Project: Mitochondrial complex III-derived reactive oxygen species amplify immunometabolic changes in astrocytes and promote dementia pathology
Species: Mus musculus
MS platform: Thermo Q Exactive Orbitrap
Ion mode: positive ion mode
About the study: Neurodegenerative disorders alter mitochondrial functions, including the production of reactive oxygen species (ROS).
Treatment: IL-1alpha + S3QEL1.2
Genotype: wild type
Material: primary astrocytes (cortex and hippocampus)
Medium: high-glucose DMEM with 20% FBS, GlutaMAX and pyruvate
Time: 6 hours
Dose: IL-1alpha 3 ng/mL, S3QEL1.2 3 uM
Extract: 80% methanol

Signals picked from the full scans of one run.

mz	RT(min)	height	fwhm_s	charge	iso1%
136.076	8.95	4.0e6	14	1	9
123.044	8.95	1.0e6	17	1	8
119.049	8.95	6.3e5	16	1	10
147.044	8.95	6.1e5	16	1	13
182.081	8.97	3.7e7	17	1	10
223.107	8.99	7.9e5	12	1	8
565.187	8.99	5.7e5	14	1	36
167.048	9.02	1.2e6	38	-	-
199.001	9.02	8.1e5	5	1	7
265.111	9.04	5.6e6	30	1	11
122.071	9.04	8.5e5	31	-	-
139.050	9.10	1.1e6	13	1	7
104.071	9.10	6.6e5	52	-	-
170.092	9.20	5.8e6	13	1	8
175.107	9.29	2.2e6	9	1	8
118.086	9.31	1.1e7	41	1	6
197.089	9.31	7.3e5	13	1	8
205.068	9.33	3.9e6	27	1	7
265.076	9.40	8.1e5	23	1	16
165.051	9.46	5.0e6	10	-	-
104.070	9.46	2.0e6	22	-	-
116.070	9.46	9.9e5	9	1	6
130.086	9.48	1.6e6	14	1	6
104.070	9.61	2.5e6	15	1	4
188.035	9.61	5.1e5	9	1	5
166.053	9.63	1.6e6	11	-	-
263.061	9.65	2.2e6	16	1	15
234.077	9.65	2.1e6	15	-	-
148.097	9.65	7.2e5	16	1	8
263.073	9.65	6.6e5	11	1	10
391.101	9.67	1.5e6	11	1	15
83.060	9.69	4.3e6	9	-	-
105.042	9.69	1.4e6	13	1	4
244.079	9.69	1.3e6	10	1	8
89.107	9.69	5.2e5	45	-	-
203.052	9.71	3.2e6	11	1	5
230.575	9.75	2.0e6	18	2	22
270.092	9.75	1.2e6	15	2	23
203.139	9.75	6.3e5	20	1	11
468.141	9.75	6.3e5	7	1	23
280.091	9.77	1.1e8	17	1	9
269.094	9.77	8.7e6	17	2	29
221.018	9.77	1.2e6	6	-	-
397.645	9.85	1.6e7	13	2	39
83.060	9.85	6.0e6	14	-	-
654.748	9.85	5.2e6	7	2	63
783.299	9.85	7.4e5	7	-	-
586.174	9.85	5.1e5	11	2	53
258.110	9.87	3.8e8	15	1	9
184.073	9.87	8.6e5	18	-	-
124.999	9.87	7.2e5	7	-	-
340.100	9.87	5.2e5	17	-	-
316.162	9.87	5.2e5	12	-	-
526.197	9.89	3.5e7	8	2	49
537.194	9.89	2.3e7	8	1	17
132.066	9.89	1.6e7	12	1	6
515.212	9.89	1.1e7	8	1	20
794.296	9.89	2.4e6	7	1	24
665.745	9.89	1.5e6	7	2	43
120.065	9.89	1.5e6	4	-	-
259.107	9.89	1.4e6	15	-	-
553.168	9.89	1.1e6	8	1	19
537.696	9.89	9.6e5	7	-	-
668.264	9.89	6.2e5	6	1	31
389.179	9.91	7.9e6	9	1	12
296.065	9.91	7.4e6	18	1	8
104.107	9.91	6.0e6	7	-	-
463.180	9.91	2.2e6	7	2	52
411.161	9.91	1.3e6	8	1	14
334.629	9.91	1.0e6	7	2	40
258.087	9.91	5.5e5	14	-	-
162.112	9.91	5.3e5	5	-	-
133.074	9.93	1.9e6	8	1	7
129.066	9.95	2.7e6	6	-	-
247.128	9.95	8.3e5	15	1	13
74.060	9.95	5.7e5	5	-	-
132.077	9.97	2.1e8	15	1	0
133.080	9.97	9.9e6	15	1	1
263.146	9.97	2.4e6	11	1	7
133.074	9.97	2.2e6	11	-	-
154.058	9.97	1.7e6	11	1	8
136.048	9.97	5.9e5	12	-	-
90.055	9.99	1.5e7	7	-	-
83.060	9.99	4.5e6	6	-	-
110.071	10.01	4.7e6	4	-	-
157.074	10.01	2.2e6	5	-	-
132.072	10.01	1.6e6	13	-	-
168.077	10.01	1.3e6	15	-	-
200.072	10.01	1.2e6	11	2	32
156.069	10.03	1.8e6	8	-	-
114.066	10.03	6.6e5	15	-	-
235.078	10.03	5.1e5	7	-	-
102.055	10.05	9.0e6	6	1	7
129.066	10.05	7.2e6	6	1	6
156.068	10.05	7.1e5	11	-	-
120.060	10.05	6.4e5	6	-	-
217.129	10.07	9.9e5	9	-	-
161.092	10.07	9.6e5	15	-	-
659.251	10.07	6.4e5	7	1	25
230.095	10.07	6.1e5	13	-	-
